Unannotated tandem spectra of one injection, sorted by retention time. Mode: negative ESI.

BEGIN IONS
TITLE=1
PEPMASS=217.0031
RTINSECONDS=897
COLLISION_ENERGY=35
59.0135 100
174.9919 22
217.0028 8
132.9811 5
106.9319 5
END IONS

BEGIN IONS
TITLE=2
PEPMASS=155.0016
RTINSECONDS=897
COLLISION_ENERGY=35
59.0135 100
76.9695 2
END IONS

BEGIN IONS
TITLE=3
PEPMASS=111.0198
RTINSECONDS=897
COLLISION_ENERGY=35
111.0195 100
65.9041 52
71.0217 50
85.9816 47
89.0425 41
END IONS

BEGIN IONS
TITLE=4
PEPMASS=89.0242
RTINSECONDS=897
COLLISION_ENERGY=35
89.0240 100
51.2291 44
52.5551 42
85.8128 41
62.4489 39
68.5479 37
END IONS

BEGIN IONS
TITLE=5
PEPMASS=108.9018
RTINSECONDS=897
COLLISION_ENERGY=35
51.1540 100
63.3681 96
59.7528 90
57.2937 83
74.3546 81
52.3333 77
59.3541 77
58.4443 73
52.0653 72
END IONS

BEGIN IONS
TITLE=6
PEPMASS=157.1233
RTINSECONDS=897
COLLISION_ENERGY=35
59.0135 100
END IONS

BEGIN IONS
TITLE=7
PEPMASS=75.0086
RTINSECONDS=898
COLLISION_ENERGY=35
75.0082 100
66.7529 30
69.2115 27
71.9133 26
64.1029 25
56.7654 24
64.9277 22
END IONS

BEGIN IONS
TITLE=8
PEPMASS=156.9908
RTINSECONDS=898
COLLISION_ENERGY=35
59.0135 100
END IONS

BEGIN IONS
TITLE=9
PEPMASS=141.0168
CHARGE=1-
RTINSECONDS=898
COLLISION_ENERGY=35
59.0135 100
78.9186 1
END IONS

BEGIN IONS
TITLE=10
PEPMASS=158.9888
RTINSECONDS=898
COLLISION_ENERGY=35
59.0135 100
61.0177 5
89.0293 2
74.8844 2
115.9930 2
73.0324 2
END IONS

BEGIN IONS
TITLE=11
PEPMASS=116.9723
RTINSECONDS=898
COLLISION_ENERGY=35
59.0134 100
99.9253 68
75.0082 35
81.0005 35
96.9569 30
END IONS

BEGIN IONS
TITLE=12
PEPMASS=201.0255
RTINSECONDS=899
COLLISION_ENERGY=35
59.0135 100
104.2326 13
111.2922 13
72.5266 13
199.0082 12
58.5410 12
199.2988 12
54.4609 12
87.7866 12
137.8145 12
92.1828 11
53.2350 11
197.4714 11
190.4315 10
80.7189 10
162.6540 10
END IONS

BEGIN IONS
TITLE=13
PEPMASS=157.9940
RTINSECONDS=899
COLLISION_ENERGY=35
59.0135 100
60.0169 28
75.6075 2
60.4123 2
128.7740 2
127.3073 2
154.2892 2
94.4014 2
102.3532 2
103.8865 2
END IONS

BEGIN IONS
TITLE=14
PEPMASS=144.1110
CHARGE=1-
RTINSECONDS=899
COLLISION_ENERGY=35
117.5331 100
64.9732 94
END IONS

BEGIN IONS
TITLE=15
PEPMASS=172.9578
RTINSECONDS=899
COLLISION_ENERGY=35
154.9467 100
59.0134 56
149.9718 41
134.1777 35
END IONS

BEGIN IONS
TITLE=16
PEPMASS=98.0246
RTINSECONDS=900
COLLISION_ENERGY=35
98.0242 100
74.8275 56
72.9491 54
74.8446 53
64.2485 50
END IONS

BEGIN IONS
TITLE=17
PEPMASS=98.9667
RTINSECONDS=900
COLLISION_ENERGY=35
60.9926 100
59.0134 44
63.5547 31
81.5558 28
63.3953 26
78.7526 26
82.7670 26
63.2725 25
63.9398 25
55.1625 23
END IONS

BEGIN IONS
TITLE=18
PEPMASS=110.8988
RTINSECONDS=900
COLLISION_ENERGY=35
53.1949 100
93.8195 94
63.5032 83
64.8851 80
71.1632 77
70.4040 76
85.1916 75
END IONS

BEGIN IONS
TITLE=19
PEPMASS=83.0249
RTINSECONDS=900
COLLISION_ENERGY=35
83.0246 100
63.0310 71
61.4283 59
55.8250 51
53.6822 49
68.6986 48
51.1088 47
END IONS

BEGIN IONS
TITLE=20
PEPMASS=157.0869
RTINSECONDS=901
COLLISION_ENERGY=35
59.0135 100
END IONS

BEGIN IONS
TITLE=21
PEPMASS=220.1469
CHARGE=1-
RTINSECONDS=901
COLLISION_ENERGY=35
220.1466 100
205.1230 31
148.0525 25
166.9829 25
59.0134 21
177.0829 18
74.8906 18
59.9594 17
78.1086 17
55.9453 16
73.9028 16
113.0571 16
END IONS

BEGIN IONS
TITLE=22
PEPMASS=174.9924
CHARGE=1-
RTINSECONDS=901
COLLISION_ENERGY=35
59.0135 100
132.6256 25
127.5629 24
136.0477 24
160.4321 23
53.6087 21
90.6449 20
53.2766 20
117.9568 20
55.3589 20
62.4087 19
60.7628 19
END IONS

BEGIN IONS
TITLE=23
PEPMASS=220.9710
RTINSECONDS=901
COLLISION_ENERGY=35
59.0134 100
166.9837 56
140.1743 56
191.9055 53
107.0429 52
END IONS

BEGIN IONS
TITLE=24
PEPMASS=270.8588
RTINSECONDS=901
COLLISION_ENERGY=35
59.0134 100
143.4315 81
66.3123 76
50.1219 75
63.6406 72
80.8421 71
112.3418 70
79.8893 69
121.2531 69
63.3645 68
67.1963 67
50.9976 66
END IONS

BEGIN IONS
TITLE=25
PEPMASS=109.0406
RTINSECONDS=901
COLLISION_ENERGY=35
109.0405 100
66.4620 93
78.9271 79
75.5906 75
87.5605 70
66.0016 69
END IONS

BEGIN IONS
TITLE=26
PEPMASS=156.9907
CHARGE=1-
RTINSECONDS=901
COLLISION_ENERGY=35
59.0135 100
END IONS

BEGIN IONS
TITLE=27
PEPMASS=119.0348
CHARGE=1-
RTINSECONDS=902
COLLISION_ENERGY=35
59.0135 100
END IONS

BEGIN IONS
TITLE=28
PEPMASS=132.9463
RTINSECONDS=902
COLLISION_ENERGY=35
59.0136 100
79.9470 16
113.0433 16
122.9650 15
END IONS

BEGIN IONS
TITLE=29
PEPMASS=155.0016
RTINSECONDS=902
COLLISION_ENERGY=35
59.0135 100
76.9695 2
END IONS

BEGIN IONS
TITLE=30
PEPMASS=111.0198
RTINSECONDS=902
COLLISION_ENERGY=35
57.8848 100
65.9984 98
111.0193 92
62.1294 89
63.5767 79
END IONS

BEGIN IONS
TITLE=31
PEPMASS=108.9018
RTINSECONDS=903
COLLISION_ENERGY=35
77.1907 100
79.3807 88
102.0413 87
69.1752 80
END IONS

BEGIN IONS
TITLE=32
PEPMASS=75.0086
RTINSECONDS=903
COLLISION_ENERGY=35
75.0082 100
67.8658 24
54.2620 21
END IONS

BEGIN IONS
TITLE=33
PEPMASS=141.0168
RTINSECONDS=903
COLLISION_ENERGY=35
59.0135 100
78.9183 2
END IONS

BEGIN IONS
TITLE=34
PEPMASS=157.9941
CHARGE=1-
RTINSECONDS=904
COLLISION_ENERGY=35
59.0135 100
60.0169 31
92.8676 3
107.0034 2
END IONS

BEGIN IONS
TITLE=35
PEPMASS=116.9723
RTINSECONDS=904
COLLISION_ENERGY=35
59.0133 100
75.0082 42
62.9101 36
50.9845 29
END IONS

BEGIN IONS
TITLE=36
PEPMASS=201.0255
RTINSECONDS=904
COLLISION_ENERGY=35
59.0135 100
110.5573 19
55.8221 16
51.6440 16
51.8693 15
62.6087 14
159.8918 14
58.9855 13
END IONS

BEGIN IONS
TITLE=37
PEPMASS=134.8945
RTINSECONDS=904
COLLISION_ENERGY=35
134.8944 100
99.9252 41
59.0134 32
107.0359 27
121.1148 16
END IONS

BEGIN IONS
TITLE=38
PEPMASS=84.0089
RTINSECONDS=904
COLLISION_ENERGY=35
55.4729 100
56.8361 98
60.1293 87
72.0406 83
71.7099 79
END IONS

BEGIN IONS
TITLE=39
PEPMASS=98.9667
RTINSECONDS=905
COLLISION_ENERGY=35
60.9926 100
59.0135 38
50.6534 29
56.4958 27
81.0370 27
END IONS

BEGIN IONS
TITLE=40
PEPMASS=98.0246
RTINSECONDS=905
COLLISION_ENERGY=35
98.0243 100
85.9241 52
68.9032 50
62.0727 44
END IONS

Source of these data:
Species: Vibrio cholerae
Instrument: Thermo Fusion Orbitrap
Method: hilic neg
Genotype: wild type
Strain: N16961 background
Material: bacterial cells
This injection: sample source: Bacterial origin
Study: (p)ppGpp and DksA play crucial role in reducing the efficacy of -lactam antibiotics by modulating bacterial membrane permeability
